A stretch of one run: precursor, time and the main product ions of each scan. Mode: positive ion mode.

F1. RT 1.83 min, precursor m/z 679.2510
strong (>30%): 337.1028 365.1376 366.1424
medium (5-30%): 205.9667 277.0692 285.0217 311.0005 326.1378 337.0493 338.1030 391.1362 396.1656 464.5575 567.5256

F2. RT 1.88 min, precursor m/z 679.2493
strong (>30%): 337.1027 365.1356
medium (5-30%): 255.0792 286.2411 338.1120 366.1378 372.1100 395.1450 434.0997 510.0126 513.6064 528.0941 618.6333 645.2106

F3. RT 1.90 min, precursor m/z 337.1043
strong (>30%): 337.1044
medium (5-30%): 134.0921 177.0520 181.0834 183.0995 202.0845 220.7460 248.1006
weak (<5%): 139.0361 165.0704 181.1163 208.1006 257.0964 321.1818

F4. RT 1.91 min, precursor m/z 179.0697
strong (>30%): 84.9586 109.0431 124.0537 125.0944 128.0514 132.0097 143.1074 147.0174 148.0534 155.9930 161.0844 162.0573 164.9913 167.0817

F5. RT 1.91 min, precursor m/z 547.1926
strong (>30%): 337.1036 338.1039
medium (5-30%): 117.9588 177.0219 182.0997 183.0991 184.9466 207.0465 233.0796 270.0942 274.8759 277.9699 319.6924 371.0791

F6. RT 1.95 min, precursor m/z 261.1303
strong (>30%): 261.1295
medium (5-30%): 119.0692 132.0235 133.1040 171.1124 175.0910 181.0763 183.1022 190.1278 209.1228 227.1608 241.0460 243.0538 244.1022

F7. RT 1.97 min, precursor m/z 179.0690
strong (>30%): 93.0683 124.0537 131.0020 133.8321 136.0817 137.0948 144.0648 151.0708 157.0499 157.9457 159.0520 164.0733 169.0721 179.0705

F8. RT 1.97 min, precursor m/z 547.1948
strong (>30%): 337.1036
medium (5-30%): 211.1000 226.9301 279.0716 284.0624 288.1011 292.0392 309.1624 313.1042 338.1062 347.0172 378.0941 398.0673 448.0795

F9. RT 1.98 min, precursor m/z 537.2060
strong (>30%): 337.1060 338.1078 365.1356
medium (5-30%): 161.0971 182.0729 225.1085 239.0161 243.0503 258.0442 307.0764 327.0719 395.0662 407.9977 410.0524

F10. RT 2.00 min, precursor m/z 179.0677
strong (>30%): 81.0686 107.1085 115.0383 123.0798 124.0471 141.0879 142.0981 143.1037 156.0598 158.0206 159.0670 167.9825 177.0987 179.0659

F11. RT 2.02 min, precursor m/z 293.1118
strong (>30%): 136.0726
medium (5-30%): 119.0539 140.0469 148.0582 166.0906 182.0819 189.0381 191.0416 212.0831 217.0280 250.9931 251.0340 253.1553 254.9140

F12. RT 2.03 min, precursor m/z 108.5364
strong (>30%): 87.0052 97.0273 105.0382 106.0341

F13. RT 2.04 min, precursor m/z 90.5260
strong (>30%): 79.0176 81.5185 88.0213 88.5256 88.7558

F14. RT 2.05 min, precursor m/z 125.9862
strong (>30%): 79.0215 83.0805 84.9594 91.0576 99.0043 99.0835 102.9721 108.9849 110.9835
medium (5-30%): 114.1379

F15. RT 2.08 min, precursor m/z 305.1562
strong (>30%): 137.0832 181.0621 187.0263 230.9128 245.0712 264.8302 287.1435 288.1768 303.2066 305.1562
medium (5-30%): 161.0037 203.0410 267.1129 283.1985

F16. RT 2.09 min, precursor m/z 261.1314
strong (>30%): 261.1318
medium (5-30%): 86.0965 131.0384 133.1044 137.0645 140.1212 145.0760 159.0871 170.0554 206.1206 243.1401 244.1611 251.0877 255.0634

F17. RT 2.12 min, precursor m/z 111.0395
strong (>30%): 79.0182 88.0229 97.0272 99.0134 109.0327
medium (5-30%): 108.0364

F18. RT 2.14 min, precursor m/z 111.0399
strong (>30%): 79.0177 87.9020 88.0232 93.0702 99.0112 99.0420 100.9126
medium (5-30%): 97.0282

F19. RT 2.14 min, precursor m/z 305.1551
strong (>30%): 95.0505 97.0752 99.0835 116.0699 125.1011 132.1012 137.0596 138.0626 165.0731 217.0659 229.2391 250.1907 261.0582 277.1253

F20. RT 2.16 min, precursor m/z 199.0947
strong (>30%): 145.0904 158.1281 181.0879 187.0860 199.0965
medium (5-30%): 104.0564 134.0460 138.0462 141.0524 163.0764 165.0602 170.0580 183.1050 188.0663

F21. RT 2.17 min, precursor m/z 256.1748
strong (>30%): 239.1508
medium (5-30%): 111.0851 125.0255 125.1080 133.0856 155.0382 163.0732 179.0832 195.1249 213.0775 230.0465 232.0567 240.1544 249.0347

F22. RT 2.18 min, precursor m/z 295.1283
strong (>30%): 120.0810 130.0774 136.0723 139.0506 166.0864 167.0885 183.0963 186.0905 203.0380 278.1043 278.1521 279.1350 286.1301 295.1254

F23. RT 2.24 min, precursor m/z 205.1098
strong (>30%): 110.0690 120.0803 123.0842 146.0594 148.0630 148.0993 161.0070 166.0966 169.0535 169.0892 170.0657 187.0987 188.0696 196.1203

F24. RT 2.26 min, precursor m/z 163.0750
strong (>30%): 105.0311 110.0799 123.0474 127.0791 128.0581 139.0531 139.9793 140.0406 143.0595 151.0439 152.0346 152.0621 161.0516 163.0766

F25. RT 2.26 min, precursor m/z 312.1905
strong (>30%): 265.1343 266.1866 285.0617 293.1113 312.1916
medium (5-30%): 145.0975 149.0599 183.0614 218.0867 225.0023 230.0977 233.0493 262.1450 267.1940

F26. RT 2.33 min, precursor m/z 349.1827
strong (>30%): 185.0792 349.1832
medium (5-30%): 116.0670 170.0584 186.0833 217.0367 265.0775 322.9496 347.2134
weak (<5%): 103.1396 104.9425 120.0800 186.1163 265.2119

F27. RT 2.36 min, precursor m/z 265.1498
strong (>30%): 265.1488
medium (5-30%): 111.0473 119.0892 120.0815 137.0924 139.0735 159.0807 160.0841 166.0845 180.1303 205.0779 211.1125 213.1006 247.1286

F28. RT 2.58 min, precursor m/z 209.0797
strong (>30%): 209.0792
medium (5-30%): 99.0447 113.0234 120.0813 123.0819 133.0671 148.1089 151.1098 153.0891 155.0684 162.0623 165.0882 166.0893 169.1000

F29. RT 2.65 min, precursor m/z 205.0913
strong (>30%): 187.0964 205.0905
medium (5-30%): 95.0825 123.0809 141.0912 149.0939 151.0746 159.1033 161.0650 169.0870 170.0922 183.0786 188.0929 190.0339

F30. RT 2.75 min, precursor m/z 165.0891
strong (>30%): 154.0539 165.0901
medium (5-30%): 101.9938 105.0687 108.0755 121.0711 132.0507 133.0555 135.0582 137.0945 140.9814 141.9722 146.0280 153.0749

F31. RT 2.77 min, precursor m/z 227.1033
strong (>30%): 205.0879 227.1026
medium (5-30%): 85.0876 125.1000 127.0716 153.0941 166.0654 169.0197 181.1254 206.0934 207.0491 209.1145 209.1492 211.1003

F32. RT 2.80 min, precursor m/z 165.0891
strong (>30%): 84.9594 144.0687 165.0890
medium (5-30%): 105.0729 108.0446 115.0511 120.0805 135.0630 136.0537 145.0520 148.0577 153.0517 158.0530 162.0742

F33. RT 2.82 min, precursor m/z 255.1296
strong (>30%): 99.0437 101.0653 147.0776 163.0764 172.1000 173.0996 195.0996 196.1063 199.0772 216.1590 231.0573 237.1113 237.1467 245.0846

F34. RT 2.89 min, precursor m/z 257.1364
strong (>30%): 257.1367
medium (5-30%): 93.0740 105.0326 117.0550 133.0854 153.0910 181.1244 197.0979 199.0704 199.0993 215.0330 216.0420 233.0472 235.0856

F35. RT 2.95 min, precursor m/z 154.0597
strong (>30%): 127.0364 154.0593
medium (5-30%): 91.0538 95.0136 97.0633 109.0617 111.0800 113.9634 121.0485 133.0763 137.0981 141.0528 143.0583 151.0372

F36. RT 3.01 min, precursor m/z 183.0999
strong (>30%): 123.0459 139.0524 183.0991
medium (5-30%): 97.9642 105.0342 112.0877 131.0361 137.0975 141.0618 150.0611 150.8679 159.0669 163.0941 167.1043

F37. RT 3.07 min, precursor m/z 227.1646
strong (>30%): 151.1112 209.1541 227.1619
medium (5-30%): 93.0676 109.1027 123.0795 127.1127 133.1002 149.0598 173.1329 191.1420 208.1400 209.1146 210.1595

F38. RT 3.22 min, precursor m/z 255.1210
strong (>30%): 212.1179 255.1213
medium (5-30%): 86.0975 95.0882 105.0335 123.0439 124.0514 159.0820 162.0472 172.0993 193.1481 194.2011 209.1171 238.1360

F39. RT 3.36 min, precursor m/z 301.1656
strong (>30%): 125.0966 155.1025 188.0881 191.1095 209.0475 213.0774 217.0856 223.1333 245.0678 249.1795 263.0760 267.1552 268.1620 301.1640

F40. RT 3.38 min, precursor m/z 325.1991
strong (>30%): 181.0496 301.0790 325.1986
medium (5-30%): 99.0449 114.0902 151.0741 182.0510 230.0715 251.2035 285.0646 302.0776 309.2042 310.0799 323.1811

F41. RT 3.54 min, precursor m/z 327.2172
strong (>30%): 88.0400 91.0546 99.0416 107.0858 109.0999 115.0737 123.0790 136.0841 143.1073 177.0697 225.1167 309.2083 325.2093 327.2132

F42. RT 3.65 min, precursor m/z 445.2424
strong (>30%): 99.0439 155.1057 179.1057 201.0216 209.1162 233.0775 233.1567 241.0788 243.1081 251.1127 267.1593 347.1575 372.2518 401.2174

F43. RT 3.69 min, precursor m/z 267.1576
strong (>30%): 267.1573
medium (5-30%): 121.1041 123.0393 125.0954 136.0515 186.1110 191.1031 206.0864 207.1066 210.1592 249.1117 249.1407 249.1577 263.0729

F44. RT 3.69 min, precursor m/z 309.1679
strong (>30%): 309.1661
medium (5-30%): 95.0840 107.0524 111.0787 127.0751 127.1121 131.0897 147.1172 249.1445 273.1862 290.1748 291.1945 307.1858 307.2286

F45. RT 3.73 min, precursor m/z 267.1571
strong (>30%): 267.1581
medium (5-30%): 85.0621 99.0499 101.0594 117.0451 163.1070 164.0682 169.1234 173.0947 207.1449 249.1202 249.1485 249.1890 251.1603

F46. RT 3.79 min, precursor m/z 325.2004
strong (>30%): 109.1013 111.0810 237.1448 291.1927 307.1537 323.1878 325.1972
medium (5-30%): 123.0792 150.0487 157.1024 273.1866 291.1588 301.0953 307.1844

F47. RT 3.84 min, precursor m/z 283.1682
strong (>30%): 99.0014 99.0420 105.0363 107.0499 123.0835 135.0832 155.1105 196.1006 225.1557 247.1294 249.1455 264.1667 265.1451 283.1662

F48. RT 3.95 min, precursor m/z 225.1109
strong (>30%): 125.0964 133.0987 149.0932 151.0416 198.0969 201.1024 207.1927 211.1088 225.1111
medium (5-30%): 127.0820 173.0451 185.0820 191.1409 207.0981

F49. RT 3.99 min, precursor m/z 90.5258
strong (>30%): 88.0222
medium (5-30%): 79.0143 81.9374 89.0184

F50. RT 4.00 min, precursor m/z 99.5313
strong (>30%): 79.0178 88.0235 97.0284

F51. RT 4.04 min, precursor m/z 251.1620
strong (>30%): 251.1633
medium (5-30%): 125.0322 135.1140 143.0667 165.0323 173.0790 181.1539 222.0527 222.1228 229.0736 230.1190 233.1583 237.0836 240.1178

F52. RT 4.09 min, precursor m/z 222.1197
strong (>30%): 161.0625 164.0477 213.0819 213.1149 222.1177
medium (5-30%): 87.0437 119.0084 131.0047 135.1208 152.0535 167.0303 184.0985 209.0855 210.0939

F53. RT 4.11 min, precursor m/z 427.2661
strong (>30%): 427.2674
medium (5-30%): 117.0909 125.0951 151.0771 176.0735 213.1122 261.1139 263.1245 275.1990 377.2655 410.2171 424.2355 425.2200 425.2544

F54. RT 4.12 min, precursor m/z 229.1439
strong (>30%): 229.1411
medium (5-30%): 105.0331 109.1018 134.0621 149.0618 155.1094 159.0695 171.1018 175.1185 181.0521 199.1191 210.0963 210.1707 221.1124

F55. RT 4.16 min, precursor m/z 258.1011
strong (>30%): 163.0745 240.1330 258.1010
medium (5-30%): 105.0343 106.0342 141.0926 151.0366 164.0822 179.0043 197.0097 212.1998 213.2023 215.0228 238.0886

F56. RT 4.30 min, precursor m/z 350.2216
strong (>30%): 99.0800 114.0920 141.1274 173.1171 195.1387 211.0645 229.0714 247.0834 251.0947 273.1014 277.2192 282.1639 296.2356 333.1749

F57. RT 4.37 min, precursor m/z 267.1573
strong (>30%): 267.1567
medium (5-30%): 105.0321 138.0414 162.0927 186.1099 206.8976 209.1005 229.0752 245.1686 247.1056 249.1416 251.2044 255.1299 258.1672

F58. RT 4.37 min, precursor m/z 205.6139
strong (>30%): 138.1271 165.1382 183.1478 185.0989 194.1051 203.1116
medium (5-30%): 93.0740 111.1195 136.0607 163.0443 172.0758 176.0916 195.1113 204.0872

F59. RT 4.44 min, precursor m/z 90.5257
strong (>30%): 79.0182 88.0219 89.0240

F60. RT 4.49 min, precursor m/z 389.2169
strong (>30%): 93.0728 109.1034 125.0986 155.1056 171.0993 173.1172 188.9507 189.1141 205.0629 311.0808 353.1921 373.2825 387.2067 387.2512

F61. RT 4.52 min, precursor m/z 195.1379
strong (>30%): 93.0708 99.0437 99.0795 121.0618 121.1023 125.0988 135.1185 136.0723 136.1242 155.1047 171.1018 177.1234 182.0996 195.1345

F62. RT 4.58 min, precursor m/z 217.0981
strong (>30%): 97.9941 115.0596 125.0966 129.0523 129.0884 138.1069 185.1044 186.1078 187.0742 193.0779 195.1062 195.2166 197.0319 198.0491

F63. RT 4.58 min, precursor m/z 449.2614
strong (>30%): 139.0490 139.1143 155.1075 255.1714 269.1606 307.1486 316.6851 337.1061 351.2095 431.2554 433.2566 447.2414 447.2574 447.2675

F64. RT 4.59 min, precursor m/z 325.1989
strong (>30%): 137.0901 148.0292 163.1055 189.0861 189.1078 195.1027 225.1246 289.1796 291.1978 295.1903 307.1944 309.2074 322.1143 325.1992

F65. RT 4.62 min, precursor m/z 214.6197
strong (>30%): 88.0792 102.1006 109.0993 137.0321 149.1356 153.0643 160.1322 171.0683 177.1280 181.1648 195.1369 202.1009 203.1101 212.1206

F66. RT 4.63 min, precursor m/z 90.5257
strong (>30%): 79.0178 82.0130 88.0195

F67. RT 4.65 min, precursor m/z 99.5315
strong (>30%): 83.0896 97.0302
medium (5-30%): 87.0596

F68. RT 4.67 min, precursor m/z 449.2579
strong (>30%): 125.0951 149.0587 227.1249 429.2487 447.2403 447.2664 449.2599
medium (5-30%): 121.0389 153.0863 241.1438 242.1543 259.1560 430.2523 431.2501

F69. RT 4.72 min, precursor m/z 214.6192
strong (>30%): 98.0693 122.0841 143.9969 145.1000 151.1466 167.0878 177.1252 185.0981 191.1133 193.1091 195.1402 202.1157 203.1110 213.0776

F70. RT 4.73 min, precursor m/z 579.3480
strong (>30%): 577.3333 579.3488
medium (5-30%): 159.1273 183.1100 207.1067 240.2305 261.1494 379.2586 439.2810 463.2744 501.1037 521.2982 523.3262 562.3463

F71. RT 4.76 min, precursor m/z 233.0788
strong (>30%): 172.0980 233.0796
medium (5-30%): 124.0472 135.0841 144.0714 153.0052 155.0508 173.1031 179.0490 193.1169 200.1277 212.1096 218.1429 221.1179

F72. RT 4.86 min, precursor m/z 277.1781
strong (>30%): 277.1782
medium (5-30%): 111.1167 131.0842 134.0670 165.0912 171.1178 179.0729 191.1108 199.0944 201.0827 218.1693 227.0652 237.1445 275.0874

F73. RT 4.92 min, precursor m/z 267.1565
strong (>30%): 267.1568
medium (5-30%): 105.0357 126.0926 139.1139 151.0024 159.0645 166.0593 176.0973 221.1303 222.1811 240.2255 249.1497 249.1790 251.2052

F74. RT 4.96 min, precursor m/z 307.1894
strong (>30%): 97.1071 99.0459 121.0669 145.0616 174.1267 179.1060 229.0786 261.1909 273.1831 288.1449 289.1792 291.1946 297.1571 305.1601

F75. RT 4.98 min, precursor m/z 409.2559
strong (>30%): 409.2569
medium (5-30%): 165.1293 204.1701 212.0862 221.1510 243.2146 280.1279 351.1693 375.2471 389.2344 393.2593 407.2004 407.2444 407.2594

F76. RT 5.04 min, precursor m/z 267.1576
strong (>30%): 267.1566
medium (5-30%): 107.0860 121.1020 146.0909 158.1058 163.0799 167.0665 179.1473 181.0283 203.1488 221.1472 226.1283 249.1414 251.1343

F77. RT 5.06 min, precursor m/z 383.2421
strong (>30%): 85.0661 135.0818 137.0946 154.0745 163.1529 165.0853 179.1075 207.1355 223.1367 291.1959 307.2432 355.1836 365.2298 381.2234

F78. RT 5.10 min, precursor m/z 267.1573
strong (>30%): 267.1574
medium (5-30%): 79.0565 99.0459 133.0844 140.1201 155.1050 181.1163 203.1457 209.1151 229.1186 235.1160 249.2041 251.2042 265.1392

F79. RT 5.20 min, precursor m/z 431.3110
strong (>30%): 254.2479 365.1279 366.1378 383.1403
medium (5-30%): 133.0638 183.1720 239.1282 255.2545 257.1407 347.1165 367.1256 384.1399 412.3669 416.2519

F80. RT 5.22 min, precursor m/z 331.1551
strong (>30%): 113.0997 148.9873 149.0601 155.1057 295.2257 331.1543
medium (5-30%): 84.0913 93.0692 123.1150 139.1119 157.0800 171.1051 294.2133 313.1910

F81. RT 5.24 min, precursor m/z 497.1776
strong (>30%): 497.1800
medium (5-30%): 124.1203 135.1164 147.1189 257.0777 267.1540 277.0654 293.2120 343.1949 375.1313 459.3079 462.3409 479.2971 495.3284

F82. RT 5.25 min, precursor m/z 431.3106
strong (>30%): 254.2478 275.1512 365.1291
medium (5-30%): 155.1102 239.1311 255.2512 257.1412 323.1229 347.1207 359.1384 366.1332 383.1416 384.1500 431.3057

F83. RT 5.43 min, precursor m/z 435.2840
strong (>30%): 417.2686 435.2800
medium (5-30%): 93.0702 111.1145 121.0413 127.1106 136.9180 351.1830 369.1970 405.1598 409.1486 414.1595 418.2807 433.2683

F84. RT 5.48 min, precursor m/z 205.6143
strong (>30%): 105.0322 130.0911 131.0816 143.0595 153.0911 176.0959 185.0520 185.1043 186.1070 194.1078 197.0124 202.1001 203.1110 204.0479

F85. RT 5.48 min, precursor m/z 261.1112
strong (>30%): 95.0854 99.0459 109.0670 109.1054 135.1208 135.8892 157.0100 166.1297 170.0528 177.1648 183.1392 207.0952 244.1518 244.2077

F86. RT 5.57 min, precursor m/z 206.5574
strong (>30%): 105.0338 160.9895 179.0022 195.0479 196.1200 197.0122 204.0535
medium (5-30%): 83.9654 123.0791 161.0117 161.9966 178.1056 184.0258 189.1668

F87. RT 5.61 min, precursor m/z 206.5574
strong (>30%): 105.0332 160.9913 179.0003 195.0511 197.0109 204.0562
medium (5-30%): 106.0360 108.0385 150.0754 176.1316 184.1792 185.1954 186.0424 196.1209

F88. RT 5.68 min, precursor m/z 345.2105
strong (>30%): 107.0469 163.0774 164.0774 291.1952 327.2553 345.2123
medium (5-30%): 105.0320 171.1037 240.2348 263.2359 291.2305 327.2062 329.2781 337.1698

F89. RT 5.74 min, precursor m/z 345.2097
strong (>30%): 163.0748 172.0995 196.0939 279.2344 309.2035 327.2007 345.2139
medium (5-30%): 105.0316 164.0777 189.1156 270.1743 309.2417 327.2466 343.2894

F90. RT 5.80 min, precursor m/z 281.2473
strong (>30%): 95.0855 97.1022 109.1003 119.0866 123.1166 137.1329 141.1276 155.1411 163.1502 175.1498 193.1720 245.2245 263.1945 263.2339

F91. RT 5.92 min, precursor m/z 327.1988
strong (>30%): 98.9831 125.0996 185.0307 267.1699 309.2025 327.1982
medium (5-30%): 88.0774 91.0543 137.1322 163.0743 195.0502 197.0797 281.2616 298.1289

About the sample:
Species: Homo sapiens
Instrument: maXis (Bruker Daltonics maXis series)
Preparation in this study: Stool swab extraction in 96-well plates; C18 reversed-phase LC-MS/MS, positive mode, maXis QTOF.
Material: human stool
Data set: High/Low Biomass Swab/Extraction Study - C18-LC-MS/MS - Positive polarity
Keywords: HighBiomass, LowBiomass
Accession: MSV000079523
